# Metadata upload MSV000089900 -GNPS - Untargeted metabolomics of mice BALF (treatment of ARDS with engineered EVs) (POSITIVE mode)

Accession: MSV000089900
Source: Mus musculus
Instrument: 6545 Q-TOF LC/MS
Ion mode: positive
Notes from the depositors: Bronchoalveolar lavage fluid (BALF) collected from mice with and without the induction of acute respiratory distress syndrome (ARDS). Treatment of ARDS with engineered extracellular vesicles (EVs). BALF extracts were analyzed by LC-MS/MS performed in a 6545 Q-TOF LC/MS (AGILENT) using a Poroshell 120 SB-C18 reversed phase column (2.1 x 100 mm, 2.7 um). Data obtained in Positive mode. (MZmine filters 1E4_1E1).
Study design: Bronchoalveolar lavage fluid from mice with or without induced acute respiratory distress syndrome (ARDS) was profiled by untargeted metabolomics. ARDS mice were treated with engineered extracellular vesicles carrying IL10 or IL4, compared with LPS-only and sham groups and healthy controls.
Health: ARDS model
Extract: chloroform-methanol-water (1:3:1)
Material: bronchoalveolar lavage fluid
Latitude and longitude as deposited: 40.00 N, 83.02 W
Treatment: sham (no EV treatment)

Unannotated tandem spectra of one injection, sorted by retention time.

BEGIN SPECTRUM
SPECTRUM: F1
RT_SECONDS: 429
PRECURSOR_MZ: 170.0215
170.0204 1000
152.0324 154
135.9323 101
138.9514 60
137.9547 59
137.9358 54
141.9714 33
151.0446 24
139.0217 21
154.0668 14
137.9973 8
END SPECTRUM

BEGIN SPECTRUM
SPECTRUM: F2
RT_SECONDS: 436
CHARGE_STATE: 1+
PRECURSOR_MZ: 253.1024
253.1030 1000
216.9397 344
191.0866 330
174.9574 323
84.9609 211
217.0172 204
235.0099 202
220.8627 200
206.9805 194
188.9668 193
142.9851 188
220.9359 188
157.9559 183
202.9588 176
188.9120 172
172.9332 165
209.8660 160
166.1211 157
END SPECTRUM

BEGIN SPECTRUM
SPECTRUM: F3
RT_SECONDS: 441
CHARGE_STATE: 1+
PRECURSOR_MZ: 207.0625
84.9580 1000
128.9882 592
160.0372 459
154.9756 329
98.9450 307
156.9718 301
143.9678 268
151.0793 242
170.9902 241
174.9375 210
178.9278 204
139.0621 204
174.9848 179
118.9855 148
181.8266 114
174.9619 104
146.9330 100
200.9193 97
END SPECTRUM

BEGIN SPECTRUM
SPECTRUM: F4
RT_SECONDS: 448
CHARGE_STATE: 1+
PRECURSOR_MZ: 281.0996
281.0986 1000
212.9450 655
216.9417 578
230.9574 570
198.9286 376
223.0545 172
223.0934 144
230.9341 142
131.0674 117
178.9775 113
191.0700 109
158.9542 103
203.9023 98
231.9524 95
121.0405 85
210.8523 77
246.1652 77
194.8719 76
END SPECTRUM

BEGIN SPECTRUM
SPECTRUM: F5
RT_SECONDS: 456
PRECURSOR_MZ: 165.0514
132.9582 1000
165.0509 104
88.9681 87
101.0086 72
132.8988 71
133.0341 67
147.0032 58
147.0155 55
100.9300 49
END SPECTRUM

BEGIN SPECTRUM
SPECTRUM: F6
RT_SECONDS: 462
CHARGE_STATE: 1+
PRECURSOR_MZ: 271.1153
221.8593 1000
224.9092 963
162.8949 902
252.9061 889
188.9328 854
193.0141 618
84.9607 611
196.9411 581
225.0415 527
243.8820 516
266.9753 472
210.9434 465
197.0807 449
121.0637 436
116.1049 435
241.0054 421
163.0336 418
202.9130 407
END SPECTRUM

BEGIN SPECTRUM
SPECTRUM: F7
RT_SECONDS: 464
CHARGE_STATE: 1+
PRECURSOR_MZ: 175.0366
142.9493 1000
128.9861 663
111.0113 526
91.0544 419
84.9609 343
124.9408 301
85.9618 272
156.9981 268
69.9820 252
130.9457 238
102.0173 229
147.0782 204
100.9897 204
112.9620 194
117.0033 170
131.9427 163
142.9713 157
136.9298 153
END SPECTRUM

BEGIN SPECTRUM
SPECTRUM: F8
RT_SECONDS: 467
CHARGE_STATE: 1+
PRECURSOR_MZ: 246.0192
151.9226 1000
246.0196 637
210.1438 472
172.1322 421
100.1104 386
184.9251 383
195.9883 334
179.9249 306
172.9310 276
84.9582 268
102.0096 179
154.8928 176
133.9094 174
55.9335 162
227.8180 123
209.1620 116
214.9229 108
149.0088 95
END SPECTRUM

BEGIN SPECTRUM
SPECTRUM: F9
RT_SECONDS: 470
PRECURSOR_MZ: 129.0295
129.0305 1000
100.9325 241
109.0235 126
84.9582 88
97.0056 80
118.9460 52
112.9439 51
68.9825 25
85.0214 22
72.9297 19
74.9520 19
END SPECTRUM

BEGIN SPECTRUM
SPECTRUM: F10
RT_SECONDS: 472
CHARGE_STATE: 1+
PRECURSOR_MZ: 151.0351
103.0142 1000
133.0229 333
86.9576 243
119.0069 159
73.0016 107
68.9833 79
92.9993 59
88.9962 59
77.0063 47
END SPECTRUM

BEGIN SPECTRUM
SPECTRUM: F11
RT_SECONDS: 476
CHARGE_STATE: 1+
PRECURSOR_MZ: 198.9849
120.9545 1000
166.9579 488
84.9596 446
180.9707 415
152.9037 402
167.0029 334
150.9652 332
132.9505 329
137.0341 315
151.0010 266
123.0101 251
148.9582 246
180.9150 243
122.9672 238
105.0676 210
95.0066 198
138.9713 198
112.1090 181
END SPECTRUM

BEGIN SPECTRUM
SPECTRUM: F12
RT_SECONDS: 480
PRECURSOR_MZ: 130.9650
84.9597 1000
130.9637 384
86.9715 122
98.9837 116
102.9928 81
102.9817 70
113.9744 60
102.9449 46
86.9550 44
END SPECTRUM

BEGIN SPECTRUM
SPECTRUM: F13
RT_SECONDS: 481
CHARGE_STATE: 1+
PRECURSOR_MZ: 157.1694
157.1698 1000
92.9005 556
74.9309 305
92.9765 281
82.9983 249
76.9261 207
95.0053 195
139.0000 189
101.1047 171
92.9455 126
97.0630 93
60.9483 89
111.0808 89
151.0579 82
119.0829 70
79.9544 67
93.9019 59
100.9318 41
END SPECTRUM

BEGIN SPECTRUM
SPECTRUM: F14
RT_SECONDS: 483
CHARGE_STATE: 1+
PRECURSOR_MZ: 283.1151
283.1139 1000
214.9465 904
156.1477 859
265.0996 806
221.0545 692
209.0754 678
204.9784 659
185.0438 566
163.0350 528
265.0267 430
58.0650 411
246.8896 409
175.0024 395
236.9230 385
111.1130 376
195.1013 373
192.8658 371
251.1247 370
END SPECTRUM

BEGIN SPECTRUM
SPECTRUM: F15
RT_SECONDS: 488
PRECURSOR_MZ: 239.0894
239.0879 1000
220.9574 161
206.9566 102
222.9361 79
182.1189 78
229.9951 77
220.9864 63
210.8469 58
229.8836 55
222.9200 46
192.9656 44
193.0045 40
220.9330 34
210.9651 34
179.0248 28
188.9035 28
207.0240 25
77.0516 22
END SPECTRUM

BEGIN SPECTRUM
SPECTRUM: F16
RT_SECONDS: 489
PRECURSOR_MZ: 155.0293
123.0034 1000
155.0297 321
122.9291 206
95.0090 72
124.9643 58
84.9570 58
90.9786 45
119.0074 45
END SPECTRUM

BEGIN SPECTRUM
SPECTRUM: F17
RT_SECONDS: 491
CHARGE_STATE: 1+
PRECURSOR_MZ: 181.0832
84.9595 1000
116.9740 228
93.0125 225
95.0854 153
116.9311 147
102.9967 139
134.9412 95
88.9519 77
133.0085 73
121.9519 48
144.9252 42
150.9635 42
END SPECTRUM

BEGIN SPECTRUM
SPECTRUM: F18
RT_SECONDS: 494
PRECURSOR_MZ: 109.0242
109.0243 1000
76.9276 325
79.0136 284
107.0072 84
92.9450 75
76.9957 73
81.0692 68
78.9950 66
91.0410 49
82.9817 41
95.0087 39
76.9728 34
88.9747 17
END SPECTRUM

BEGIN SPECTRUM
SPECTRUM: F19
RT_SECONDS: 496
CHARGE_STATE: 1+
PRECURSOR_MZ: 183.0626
133.0232 1000
136.9304 839
121.0029 378
119.0121 376
102.0185 360
90.9966 359
118.9206 336
103.0155 336
164.9576 225
165.0135 183
134.9181 175
147.0779 156
116.9304 144
123.0788 132
108.9587 124
95.0833 103
134.9434 96
82.9624 77
END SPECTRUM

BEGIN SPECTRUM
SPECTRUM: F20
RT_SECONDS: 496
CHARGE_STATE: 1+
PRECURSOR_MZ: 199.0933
120.9538 1000
166.9588 807
84.9594 556
150.9615 381
150.9989 360
199.0952 237
154.9103 222
140.9919 216
88.9507 216
123.0831 176
134.9897 174
134.9442 172
154.9525 168
102.9404 162
148.9478 151
180.9739 149
138.9625 146
168.9812 130
END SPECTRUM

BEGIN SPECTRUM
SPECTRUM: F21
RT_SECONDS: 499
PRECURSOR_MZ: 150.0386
117.9899 1000
150.0380 952
132.0298 402
84.9604 361
116.9842 294
126.9530 253
141.9365 227
135.9707 210
102.9489 195
119.9859 162
118.9892 156
131.9657 89
103.9546 85
131.9062 78
133.0237 77
85.9628 76
87.9596 73
140.9457 55
END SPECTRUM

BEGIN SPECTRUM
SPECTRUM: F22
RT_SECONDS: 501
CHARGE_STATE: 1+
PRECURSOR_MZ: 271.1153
220.9255 1000
199.8725 990
238.9417 987
188.9233 937
225.1199 858
252.9349 851
181.0862 792
194.9363 697
76.9282 617
235.0250 606
253.0657 595
167.0982 554
132.9035 544
271.1165 530
234.9470 526
214.0770 521
220.8620 490
224.9474 486
END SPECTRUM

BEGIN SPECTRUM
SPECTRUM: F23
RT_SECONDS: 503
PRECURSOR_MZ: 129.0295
129.0306 1000
100.9325 263
97.0123 89
84.9605 76
114.9580 71
101.0091 54
74.9518 42
103.9380 31
96.8923 26
85.0241 23
END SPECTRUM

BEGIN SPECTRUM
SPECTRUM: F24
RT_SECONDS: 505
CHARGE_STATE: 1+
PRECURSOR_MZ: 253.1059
253.1077 1000
84.9612 768
235.0965 487
207.0954 376
203.8834 369
202.9938 367
216.9363 347
145.0502 341
208.9100 339
135.0990 294
207.0700 289
221.0663 259
188.9088 244
190.9432 221
161.0460 218
136.9297 217
206.9137 188
235.1279 160
END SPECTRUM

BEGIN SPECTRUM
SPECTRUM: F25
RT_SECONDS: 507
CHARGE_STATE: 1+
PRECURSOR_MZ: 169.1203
136.9307 1000
119.0095 837
103.0128 605
118.9194 409
106.9429 405
90.9473 298
137.0224 294
93.0023 187
108.9769 180
122.9512 178
121.0087 169
95.0876 165
88.9965 155
95.0090 151
86.9997 146
60.9356 129
106.9929 121
169.1178 113
END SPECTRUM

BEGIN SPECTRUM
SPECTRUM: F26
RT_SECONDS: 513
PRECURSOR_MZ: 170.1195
170.1200 1000
152.0324 424
132.9526 177
138.0154 122
142.0022 115
152.1062 100
144.9455 94
154.9741 92
84.9565 91
153.0914 79
152.9815 72
106.9547 66
151.9453 30
135.9389 22
END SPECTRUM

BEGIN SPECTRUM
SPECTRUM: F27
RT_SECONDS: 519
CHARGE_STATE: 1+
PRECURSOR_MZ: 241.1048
241.1051 1000
155.0306 118
190.9427 111
84.9571 96
155.0569 90
222.9167 72
198.9060 66
197.9115 55
153.0162 54
60.9574 53
171.8914 53
159.0609 49
61.0400 49
208.9099 47
168.8723 44
178.9416 42
179.0021 42
194.8727 39
END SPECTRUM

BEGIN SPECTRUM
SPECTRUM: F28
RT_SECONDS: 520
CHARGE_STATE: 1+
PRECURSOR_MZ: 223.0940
223.0921 1000
142.9817 331
177.8977 272
172.9305 271
154.9531 257
204.9803 232
190.9749 231
165.0393 198
181.0514 184
186.9692 176
161.0363 154
128.9663 142
157.9259 142
204.9048 114
205.9007 98
179.0863 93
190.9446 93
172.9741 84
END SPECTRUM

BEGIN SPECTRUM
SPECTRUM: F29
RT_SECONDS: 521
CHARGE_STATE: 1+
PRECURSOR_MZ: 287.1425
287.1425 1000
149.0217 430
130.1562 308
255.0222 278
268.9141 207
151.0597 186
250.9046 159
127.0047 159
125.0975 148
58.9614 146
198.8673 144
153.0253 137
241.0714 122
165.0918 102
217.9753 93
218.9425 92
104.9072 88
84.9594 88
END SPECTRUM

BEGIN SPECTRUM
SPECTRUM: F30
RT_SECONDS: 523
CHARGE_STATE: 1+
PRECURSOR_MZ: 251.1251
251.1253 1000
201.0040 183
193.0856 149
170.9588 85
90.0221 78
84.9600 74
172.9337 74
204.9001 73
145.0636 70
188.9100 66
169.9373 65
188.9652 64
131.0801 63
200.8950 62
136.9302 58
191.7794 58
233.1619 58
190.9391 56
END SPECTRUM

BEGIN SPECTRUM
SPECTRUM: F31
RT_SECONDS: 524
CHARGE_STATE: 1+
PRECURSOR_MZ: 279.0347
149.0233 1000
235.0117 489
194.8645 385
196.8595 383
77.0365 359
177.0452 337
93.0699 305
242.9636 300
247.0128 273
216.9401 258
150.0256 244
216.9206 241
236.8802 240
200.9337 236
261.0916 226
146.9683 217
170.9237 197
261.0315 195
END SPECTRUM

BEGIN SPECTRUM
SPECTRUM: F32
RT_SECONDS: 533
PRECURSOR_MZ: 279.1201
279.1204 1000
214.9169 107
251.9080 54
250.8855 52
145.0796 44
247.0137 39
214.8315 39
170.9266 37
216.8719 36
246.9403 32
260.9861 31
215.8999 28
261.0936 27
234.0740 26
269.8754 23
248.9123 21
261.1466 19
247.9367 16
END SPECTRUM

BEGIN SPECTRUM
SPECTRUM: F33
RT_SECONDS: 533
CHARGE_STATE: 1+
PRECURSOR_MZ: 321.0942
173.0782 1000
321.0953 765
288.9213 61
284.8723 59
177.0874 58
270.8865 54
252.9803 47
285.8177 45
142.0943 44
124.9904 43
END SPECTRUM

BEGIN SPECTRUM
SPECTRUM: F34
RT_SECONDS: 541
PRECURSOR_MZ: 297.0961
297.0942 1000
264.9706 113
278.9533 72
280.8667 69
278.8198 52
264.9130 50
288.1417 45
279.0464 37
245.9179 36
288.9406 31
265.0196 24
288.0957 16
188.1108 15
252.0590 12
223.0530 11
266.0296 11
274.9165 10
279.1387 9
END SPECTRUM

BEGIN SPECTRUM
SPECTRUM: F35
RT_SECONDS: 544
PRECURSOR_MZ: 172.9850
172.9846 1000
141.0023 352
154.9788 191
140.9506 138
122.9450 131
154.9434 120
156.9809 85
112.9469 80
87.0975 53
122.8696 53
156.9530 49
141.0390 48
124.9557 44
110.9723 39
136.9281 33
155.0205 22
104.9550 19
END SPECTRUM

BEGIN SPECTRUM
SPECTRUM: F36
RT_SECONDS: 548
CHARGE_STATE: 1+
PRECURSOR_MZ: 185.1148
185.1176 1000
136.9872 938
125.9379 750
120.9529 590
148.9559 560
122.9670 467
138.9298 442
135.0229 416
105.0001 297
148.1108 205
106.9707 191
134.8927 156
121.0054 137
104.9550 122
156.8877 85
135.0439 52
104.9699 45
END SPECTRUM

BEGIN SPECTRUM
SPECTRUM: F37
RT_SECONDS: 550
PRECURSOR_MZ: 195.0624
195.0619 1000
162.9902 542
130.9646 289
116.9872 199
177.0330 180
176.9507 97
149.0126 73
169.9215 64
185.9122 53
END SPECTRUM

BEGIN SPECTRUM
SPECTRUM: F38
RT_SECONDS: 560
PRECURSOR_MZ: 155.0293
123.0042 1000
155.0296 592
122.9294 364
84.9583 59
139.9574 48
137.0171 46
124.9649 46
123.0449 41
END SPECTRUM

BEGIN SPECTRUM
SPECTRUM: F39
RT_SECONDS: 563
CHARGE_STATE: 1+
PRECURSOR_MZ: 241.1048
141.0523 1000
241.1009 682
223.9115 179
195.0534 165
118.9250 133
177.0936 132
192.9547 127
197.0763 100
83.0864 96
205.1565 94
177.0425 87
172.9547 86
160.9662 78
100.9561 72
88.9750 67
176.9531 60
172.9307 55
164.9409 55
END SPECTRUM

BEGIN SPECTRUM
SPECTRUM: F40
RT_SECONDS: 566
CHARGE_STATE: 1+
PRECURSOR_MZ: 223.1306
90.9793 1000
64.9771 624
186.9698 521
190.8719 438
152.0567 430
204.9009 415
205.0805 366
169.0138 361
172.9571 356
141.1263 339
172.9750 298
100.9500 235
159.9435 185
205.1032 174
223.1319 116
105.0318 102
64.9935 102
91.0113 57
END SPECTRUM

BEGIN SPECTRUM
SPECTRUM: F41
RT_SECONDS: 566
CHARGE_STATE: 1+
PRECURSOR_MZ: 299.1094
299.1095 1000
213.0737 848
195.0633 466
58.0636 171
97.0677 149
280.9360 148
234.9315 145
84.9610 144
212.0018 131
154.0455 129
188.9616 126
191.8492 122
229.1310 119
239.0945 116
262.8105 112
234.9473 102
248.9504 101
159.0640 94
END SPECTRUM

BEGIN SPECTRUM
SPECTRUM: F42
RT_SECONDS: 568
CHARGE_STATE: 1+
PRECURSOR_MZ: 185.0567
136.9843 1000
122.9672 884
152.9772 762
134.9458 627
135.0206 469
134.8975 421
121.0031 395
166.9958 382
120.9537 376
102.9439 283
134.9649 230
167.0500 219
98.0007 217
105.0103 196
88.9515 112
121.0633 66
84.9560 46
153.9034 44
END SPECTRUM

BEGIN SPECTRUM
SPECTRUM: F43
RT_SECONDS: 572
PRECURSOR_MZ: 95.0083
95.0082 1000
85.9935 293
76.9953 144
80.9957 115
56.9917 56
92.9889 51
86.9860 32
86.0358 19
END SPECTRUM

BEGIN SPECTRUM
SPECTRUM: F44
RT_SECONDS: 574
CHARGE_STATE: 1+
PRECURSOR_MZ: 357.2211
357.2200 1000
275.1422 423
257.1313 371
317.3822 67
252.9103 51
245.1065 49
329.8789 49
293.8922 45
339.0741 42
300.3333 40
339.1412 36
311.8327 34
278.9422 31
207.1050 29
304.9498 28
244.8828 26
325.1994 24
265.0616 24
END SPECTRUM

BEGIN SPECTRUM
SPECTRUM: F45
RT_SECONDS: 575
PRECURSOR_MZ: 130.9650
84.9597 1000
130.9660 318
102.9497 79
86.9704 61
END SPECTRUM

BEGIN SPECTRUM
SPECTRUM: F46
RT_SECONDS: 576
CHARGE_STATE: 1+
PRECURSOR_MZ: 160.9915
117.0013 1000
160.9901 182
97.0035 166
116.9277 115
67.9717 82
85.0143 72
85.0235 56
106.0333 50
131.0084 47
109.0242 46
133.0676 45
END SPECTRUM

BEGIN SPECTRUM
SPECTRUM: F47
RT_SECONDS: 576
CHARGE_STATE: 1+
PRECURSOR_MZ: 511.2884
511.2876 1000
475.3123 611
473.3100 130
388.8384 85
87.0580 58
136.0617 55
447.0279 54
404.3024 53
491.2935 43
431.0644 40
326.9066 39
227.1735 37
209.1651 37
304.1555 33
476.3061 32
274.9629 29
375.1736 29
184.1050 29
END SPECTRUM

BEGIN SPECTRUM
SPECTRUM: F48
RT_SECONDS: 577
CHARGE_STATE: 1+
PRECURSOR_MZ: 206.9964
160.9914 1000
84.9595 596
73.0657 260
117.0021 227
128.9558 207
131.0059 197
129.0001 194
161.0177 179
124.9486 168
123.0814 161
174.9606 155
174.9797 144
156.9722 125
162.8899 121
150.9668 110
127.9478 109
129.0378 108
120.9532 103
END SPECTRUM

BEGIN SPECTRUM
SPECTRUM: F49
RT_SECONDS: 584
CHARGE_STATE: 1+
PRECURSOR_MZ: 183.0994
133.0237 1000
123.9355 389
103.0153 388
169.0695 379
118.9857 301
100.9502 292
132.9539 240
138.9690 240
150.9216 203
148.9227 200
136.9346 175
62.9805 167
132.9766 164
150.9451 163
150.9724 155
110.9900 151
118.9188 143
99.0405 130
END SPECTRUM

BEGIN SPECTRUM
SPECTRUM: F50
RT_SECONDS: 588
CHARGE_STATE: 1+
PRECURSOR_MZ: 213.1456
84.9586 1000
163.0146 883
180.9762 314
147.9105 305
150.9625 209
95.0875 177
126.9685 155
83.0487 151
182.9332 151
136.9307 149
134.9422 133
147.0203 131
137.0044 127
85.0635 122
107.0875 119
153.0910 114
151.0015 109
70.9791 105
END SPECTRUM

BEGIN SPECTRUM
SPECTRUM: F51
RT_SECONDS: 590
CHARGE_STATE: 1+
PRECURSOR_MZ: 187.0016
84.9577 1000
138.9798 661
168.9929 537
154.9726 494
124.9663 474
92.9927 365
153.9241 343
136.9307 254
117.9549 206
109.1048 178
185.0265 173
108.9695 166
143.0405 164
74.9307 163
114.9696 157
106.9546 144
118.9185 139
168.8778 95
END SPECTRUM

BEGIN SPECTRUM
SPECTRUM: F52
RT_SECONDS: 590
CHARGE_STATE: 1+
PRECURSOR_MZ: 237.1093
190.9422 1000
152.1022 760
218.9354 754
160.9589 630
84.9609 625
205.0309 590
221.8887 469
149.0363 467
190.9787 456
160.9925 434
180.8832 428
175.0534 424
172.9866 401
172.9356 398
237.1128 396
55.0174 389
147.0201 385
218.9928 376
END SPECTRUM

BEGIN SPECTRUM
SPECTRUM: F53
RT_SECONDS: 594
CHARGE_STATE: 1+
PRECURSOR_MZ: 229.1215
229.1206 1000
162.9803 378
210.9277 366
56.9657 346
135.0086 241
154.9664 205
185.9356 198
146.9604 197
178.8973 182
148.9643 174
85.0650 154
136.9235 150
111.0192 115
181.1372 87
97.0288 86
166.9113 79
192.9903 77
153.0161 70
END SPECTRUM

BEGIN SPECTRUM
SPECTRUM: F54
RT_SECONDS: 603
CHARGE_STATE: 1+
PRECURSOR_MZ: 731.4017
731.4056 1000
169.0988 107
308.9423 101
679.4338 98
200.1279 97
245.1247 96
81.0348 96
307.1746 95
592.2787 95
80.0575 91
211.1105 90
370.2333 75
69.0681 75
119.0841 74
293.1686 73
141.0908 73
127.0737 71
287.1987 70
END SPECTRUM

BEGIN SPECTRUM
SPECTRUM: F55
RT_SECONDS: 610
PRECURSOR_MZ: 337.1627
337.1623 1000
304.9066 82
305.0961 68
285.1631 59
256.1655 43
304.9944 40
305.9207 39
319.0899 37
272.8629 34
305.9716 30
304.9556 29
156.0712 28
195.0958 28
287.0146 28
304.8583 25
305.8350 24
305.0711 21
320.0280 20
END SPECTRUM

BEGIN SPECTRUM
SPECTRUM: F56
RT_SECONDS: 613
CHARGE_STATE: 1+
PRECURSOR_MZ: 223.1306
223.1328 1000
84.9600 613
191.1059 521
152.9135 415
160.9620 387
179.0780 357
177.9064 296
191.0126 296
98.9722 272
186.9742 270
190.8507 251
128.9441 240
172.9299 224
105.0327 215
74.9311 156
178.9832 141
97.9932 136
172.9536 129
END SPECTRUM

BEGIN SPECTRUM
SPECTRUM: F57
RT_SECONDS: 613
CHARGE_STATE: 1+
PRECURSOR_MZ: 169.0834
119.0090 1000
136.9317 624
90.9482 403
118.9206 295
133.0263 274
88.9979 225
98.9879 190
108.9852 139
93.0699 122
152.0191 117
81.0687 106
93.0019 99
127.0792 92
78.9612 82
103.0124 75
84.9577 74
55.0550 71
122.9493 70
END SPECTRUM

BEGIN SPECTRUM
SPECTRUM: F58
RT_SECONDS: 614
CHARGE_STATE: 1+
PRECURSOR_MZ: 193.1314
84.9597 1000
172.9314 923
88.9818 914
102.9991 592
146.9610 499
116.9593 408
146.9316 393
131.0128 350
193.1315 266
174.9527 253
121.0304 184
187.0688 183
84.9785 160
119.0859 145
161.0251 122
172.9753 66
75.0274 65
74.9376 60
END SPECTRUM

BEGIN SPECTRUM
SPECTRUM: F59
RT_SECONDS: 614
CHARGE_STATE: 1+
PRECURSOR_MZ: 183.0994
133.0240 1000
119.0083 697
118.9634 614
136.9349 586
103.0127 476
90.9026 472
95.0073 438
118.9191 370
81.0674 349
93.0714 342
139.0717 312
132.8989 264
100.9912 206
91.0512 183
87.0197 174
121.0131 160
108.9586 156
165.1275 136
END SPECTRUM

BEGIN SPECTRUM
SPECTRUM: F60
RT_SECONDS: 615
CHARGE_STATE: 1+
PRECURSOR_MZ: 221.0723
56.9634 1000
98.9738 764
179.0724 748
73.0478 652
134.9410 616
188.9275 575
186.8787 533
177.0548 518
203.9605 479
210.1031 428
176.8697 417
84.9618 273
177.0067 261
177.0309 237
200.9603 220
112.9705 202
89.0603 201
219.2031 173
END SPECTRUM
